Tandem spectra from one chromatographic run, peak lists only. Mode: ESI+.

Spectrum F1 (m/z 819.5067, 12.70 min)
strong (>30%): 184.0735 463.2177 819.5065
medium (5-30%): 339.2881 365.2965 464.2220 465.2286 627.5341 760.5848 816.7176

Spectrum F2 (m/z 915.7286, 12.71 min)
strong (>30%): 469.3622 470.3703
medium (5-30%): 146.9827 283.0128 471.3626 599.4987 723.4816 782.5629 784.5655 851.5469

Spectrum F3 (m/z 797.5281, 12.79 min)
strong (>30%): 184.0738 339.2876 459.2486 797.5276
medium (5-30%): 146.9813 198.9747 340.2913 461.2597 782.5620 783.5645

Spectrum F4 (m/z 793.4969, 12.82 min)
strong (>30%): 184.0739 339.2895 793.4968
medium (5-30%): 146.9831 198.9743 337.2755 340.2938 341.3048 603.5297 739.5267

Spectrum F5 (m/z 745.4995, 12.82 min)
strong (>30%): 184.0733 195.0030 745.4964
medium (5-30%): 146.9808 361.2782 388.2607 552.5045 577.5167 578.5259 742.5434

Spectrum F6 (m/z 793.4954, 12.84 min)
strong (>30%): 184.0732 198.9739 339.2891 603.5330 793.4924
medium (5-30%): 146.9825 185.0753 340.2919 604.5352 739.5241

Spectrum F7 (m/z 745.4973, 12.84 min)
strong (>30%): 184.0735 745.4988
medium (5-30%): 195.0020 196.0076 361.2702 388.2537 551.5061 552.5022 553.5119 577.5200

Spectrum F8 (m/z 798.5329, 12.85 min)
strong (>30%): 184.0734
medium (5-30%): 146.9825 185.0772 195.0028 198.9721 339.2875 459.2458 795.4973 796.6207 798.5436

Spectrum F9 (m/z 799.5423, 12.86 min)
strong (>30%): 184.0725 195.0028 797.5255
medium (5-30%): 146.9820 441.2308 459.2446 619.4651 796.6088 797.6177 799.5408

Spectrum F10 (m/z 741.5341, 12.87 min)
strong (>30%): 184.0720 551.5009 552.5005
medium (5-30%): 123.1172 146.9802 195.0045 239.2366 313.2723 553.5054 599.4948

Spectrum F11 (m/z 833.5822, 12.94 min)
strong (>30%): 184.0729
medium (5-30%): 124.9975 146.9815 185.0755 652.5914 767.4913 829.5437 830.5583 831.5750 833.5797

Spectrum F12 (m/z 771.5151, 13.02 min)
strong (>30%): 184.0735 195.0037 578.5225 771.5131
medium (5-30%): 146.9823 185.0746 339.2888 577.5199 579.5233 760.5730

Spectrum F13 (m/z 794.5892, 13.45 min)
strong (>30%): 195.0022 603.5329 604.5363
medium (5-30%): 146.9820 149.1354 184.0750 339.2877 341.3050 605.5457 792.4913

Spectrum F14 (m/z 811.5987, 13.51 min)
strong (>30%): 184.0740
medium (5-30%): 125.0001 146.9827 185.0770 603.5371 625.5248 807.5700 808.5794 809.5767 811.5969

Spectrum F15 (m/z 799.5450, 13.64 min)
strong (>30%): 184.0737 195.0043 461.2622 797.5270 799.5488
medium (5-30%): 146.9821 339.2881 340.2936 342.3076 459.2499

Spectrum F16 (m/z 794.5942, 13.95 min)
strong (>30%): 184.0735 339.2875 341.3022 794.5991
medium (5-30%): 146.9810 340.2908 603.5379 741.5429 742.5473 790.5254

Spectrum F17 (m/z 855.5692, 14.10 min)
strong (>30%): 184.0737
medium (5-30%): 146.9819 185.0748 310.9244 577.5286 671.5032 672.5032 795.4769 852.4762 855.5699

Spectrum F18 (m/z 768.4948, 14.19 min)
strong (>30%): 184.0750 768.4935
medium (5-30%): 146.9830 185.0783 226.9512 625.5169 752.5182 764.5561 765.5609 766.5471

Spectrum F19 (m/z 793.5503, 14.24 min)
strong (>30%): 184.0747
medium (5-30%): 146.9823 185.0776 605.5505 606.5504 778.5378 782.5698 790.5665 791.5678 793.5542

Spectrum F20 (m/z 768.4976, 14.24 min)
strong (>30%): 184.0745 768.4962
medium (5-30%): 146.9830 185.0802 226.9542 625.5176 626.5285 764.5519 765.5601 766.5537

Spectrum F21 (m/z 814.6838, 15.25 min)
strong (>30%): 184.0718
medium (5-30%): 124.9980 146.9802 185.0744 804.5423 810.5770 811.6027 812.5367 812.6079 814.6807

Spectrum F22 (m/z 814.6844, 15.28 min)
strong (>30%): 184.0738
medium (5-30%): 124.9993 146.9843 185.0776 631.5592 804.5377 810.5961 811.5917 812.6074 814.6756

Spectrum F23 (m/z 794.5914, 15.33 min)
strong (>30%): 184.0741
medium (5-30%): 146.9835 185.0763 542.4918 726.5468 778.5384 782.5639 783.5682 792.5947 794.6022

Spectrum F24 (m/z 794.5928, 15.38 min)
strong (>30%): 184.0744
medium (5-30%): 146.9834 185.0790 725.5645 782.5633 783.5704 792.5866 794.6030
weak (<5%): 621.4882 791.5727

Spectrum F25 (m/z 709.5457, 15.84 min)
strong (>30%): 184.0743 706.5392
medium (5-30%): 185.0769 707.5410
weak (<5%): 125.0014 186.0781

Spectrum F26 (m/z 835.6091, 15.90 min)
strong (>30%): 184.0742
medium (5-30%): 125.0019 146.9826 185.0779 651.5341 652.5175 831.5698 832.5818 833.5718 835.6042

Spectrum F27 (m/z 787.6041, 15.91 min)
strong (>30%): 184.0752
medium (5-30%): 185.0775 783.5714 784.5748 787.6016
weak (<5%): 125.0012 186.0787 785.5768

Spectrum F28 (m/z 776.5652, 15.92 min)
strong (>30%): 184.0744
medium (5-30%): 146.9817 185.0773 635.5356 728.5240 754.5464 773.6271 774.5447 774.6007 776.5749

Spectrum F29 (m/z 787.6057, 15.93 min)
strong (>30%): 184.0754
medium (5-30%): 185.0774 783.5743 784.5782 787.6065
weak (<5%): 125.0015 186.0778 785.5810

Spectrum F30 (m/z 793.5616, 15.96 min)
strong (>30%): 184.0738
medium (5-30%): 146.9829 185.0759 605.5472 606.5519 728.5215 782.5628 790.5714 791.5668
weak (<5%): 783.5669

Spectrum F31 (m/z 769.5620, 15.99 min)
strong (>30%): 184.0746
medium (5-30%): 146.9823 185.0755 706.5413 728.5201 729.5189 732.5576 755.5437 766.5628 767.5703

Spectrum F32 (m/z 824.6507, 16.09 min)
strong (>30%): 184.0744 822.5255
medium (5-30%): 146.9831 185.0777 549.4939 571.4667 754.5352 755.5429 822.6384 824.6415

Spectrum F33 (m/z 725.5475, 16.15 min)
strong (>30%): 146.9819 184.0723 725.5455
medium (5-30%): 361.2735 364.2593 523.4672 542.4888 545.4577 585.5201 669.4440

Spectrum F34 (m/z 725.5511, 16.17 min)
strong (>30%): 146.9818 184.0733 361.2736 725.5546
medium (5-30%): 364.2601 523.4749 542.4883 545.4519 583.5089 585.5190

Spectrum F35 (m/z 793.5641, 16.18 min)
strong (>30%): 184.0737 605.5482
medium (5-30%): 185.0754 606.5521 607.5580 728.5159 754.5450 755.5325 790.5697 791.5660

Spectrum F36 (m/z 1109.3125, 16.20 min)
strong (>30%): 184.0734 732.5504 754.5303 755.5339
medium (5-30%): 695.4619 706.5368 728.5128 729.5250 733.5576 756.5463

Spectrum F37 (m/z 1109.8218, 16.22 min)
strong (>30%): 184.0734 729.5247 732.5521 733.5544 754.5388 755.5392
medium (5-30%): 695.4593 696.4628 706.5341 728.5177

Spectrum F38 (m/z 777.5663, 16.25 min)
strong (>30%): 184.0742
medium (5-30%): 124.9989 146.9825 575.5104 597.4955 635.5393 721.4726 754.5413 755.5355 774.5734

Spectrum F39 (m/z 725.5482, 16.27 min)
strong (>30%): 146.9829 184.0737 523.4747 545.4532 585.5230 725.5487
medium (5-30%): 279.2678 361.2708 542.4847 669.4462

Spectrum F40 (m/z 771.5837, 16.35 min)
strong (>30%): 184.0755
medium (5-30%): 146.9848 185.0788 732.5539 733.5612 754.5403 755.5443 758.5685 759.5831 767.5845

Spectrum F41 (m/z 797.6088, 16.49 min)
strong (>30%): 184.0728
medium (5-30%): 146.9808 185.0742 195.0029 605.5460 606.5485 607.5520 780.5461 794.5948 797.6104

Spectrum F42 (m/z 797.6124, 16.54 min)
strong (>30%): 184.0728 605.5458
medium (5-30%): 146.9803 185.0751 195.0018 606.5521 780.5344 794.5963 795.6055 797.6168

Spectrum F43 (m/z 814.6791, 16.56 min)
strong (>30%): 184.0731
medium (5-30%): 185.0766 627.5292 628.5361 780.5549 812.5329 812.6091
weak (<5%): 341.3036 781.5430 814.6810

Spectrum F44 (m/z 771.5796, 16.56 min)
strong (>30%): 184.0733
medium (5-30%): 146.9815 185.0758 758.5628 759.5679 767.5724 768.5740
weak (<5%): 597.4805 598.4787 754.5355

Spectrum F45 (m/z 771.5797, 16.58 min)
strong (>30%): 184.0751
medium (5-30%): 146.9840 185.0779 597.4883 758.5731 759.5798 767.5818 768.5809
weak (<5%): 721.4836 769.5797

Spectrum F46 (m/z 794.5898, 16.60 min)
strong (>30%): 184.0747 605.5513
medium (5-30%): 146.9827 185.0775 606.5576 607.5599 780.5575 781.5479 792.5902
weak (<5%): 758.5699

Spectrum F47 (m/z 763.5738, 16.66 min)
strong (>30%): 184.0742
medium (5-30%): 185.0762 759.5698 760.5760 761.5778
weak (<5%): 186.0775

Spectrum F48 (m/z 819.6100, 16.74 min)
strong (>30%): 184.0749
medium (5-30%): 146.9826 571.4637 754.5380 758.5630 759.5720 817.5637 819.6041
weak (<5%): 780.5477 816.6929

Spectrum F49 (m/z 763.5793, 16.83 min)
strong (>30%): 184.0744
medium (5-30%): 185.0768 759.5701 760.5773
weak (<5%): 125.0008 186.0773 761.5797

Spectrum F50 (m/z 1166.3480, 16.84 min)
strong (>30%): 184.0728 780.5533
medium (5-30%): 146.9802 597.4768 721.4793 729.4893 766.5798 781.5604 788.5511 806.5654

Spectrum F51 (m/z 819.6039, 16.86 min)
strong (>30%): 184.0738
medium (5-30%): 124.9994 146.9819 198.9768 754.5311 758.5684 780.5496 816.6084 817.6451 819.5969

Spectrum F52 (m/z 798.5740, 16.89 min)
strong (>30%): 184.0732
medium (5-30%): 146.9818 185.0754 195.0032 605.5437 606.5472 784.5764 796.5895 798.5852
weak (<5%): 788.5309

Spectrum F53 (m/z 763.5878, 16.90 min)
strong (>30%): 184.0743
medium (5-30%): 185.0766 759.5693 760.5749
weak (<5%): 186.0773 761.5783

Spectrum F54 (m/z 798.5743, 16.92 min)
strong (>30%): 184.0736
medium (5-30%): 146.9819 185.0766 195.0011 605.5480 606.5556 781.5436 784.5866 788.5639 796.5933

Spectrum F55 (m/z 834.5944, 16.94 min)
strong (>30%): 184.0724 834.5930
medium (5-30%): 120.9665 146.9815 185.0750 207.9977 463.2185 651.5222 653.5387 831.5664

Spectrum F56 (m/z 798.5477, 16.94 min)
strong (>30%): 184.0735
medium (5-30%): 146.9810 605.5488 606.5449 780.5429 781.5403 784.5778 794.5853 796.5911 798.5447

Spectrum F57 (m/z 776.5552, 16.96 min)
strong (>30%): 146.9820 184.0733
medium (5-30%): 185.0760 385.2706 392.2880 575.5019 597.4810 766.5818 774.6020 776.5518

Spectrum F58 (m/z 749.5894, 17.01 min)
strong (>30%): 184.0740
medium (5-30%): 185.0763 605.5564 611.5450 745.5895 746.5897 749.5827
weak (<5%): 146.9834 363.2918 606.5492

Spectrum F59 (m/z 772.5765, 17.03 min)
strong (>30%): 184.0748 627.5353 628.5376
medium (5-30%): 146.9815 341.3037 629.5469 758.5671 768.5596 769.5607 770.5757

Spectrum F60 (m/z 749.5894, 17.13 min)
strong (>30%): 184.0741
medium (5-30%): 185.0775 605.5514 606.5511 745.5718 746.5681 747.5681 749.5819

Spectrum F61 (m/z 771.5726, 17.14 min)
strong (>30%): 184.0728 627.5320 628.5378
medium (5-30%): 146.9792 185.0741 341.3024 629.5380 767.5755 768.5547 769.5571

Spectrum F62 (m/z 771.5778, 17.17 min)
strong (>30%): 184.0742 627.5300
medium (5-30%): 185.0766 341.3023 628.5399 629.5428 758.5411 767.5782 768.5580 769.5660

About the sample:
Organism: Homo sapiens
Acquired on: maXis
Run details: extract: ethyl acetate:methanol:water 2:2:1; clinical group: cystic fibrosis; material: lung tissue
Dataset: Cystic Fibrosis Human lung tissue
Repository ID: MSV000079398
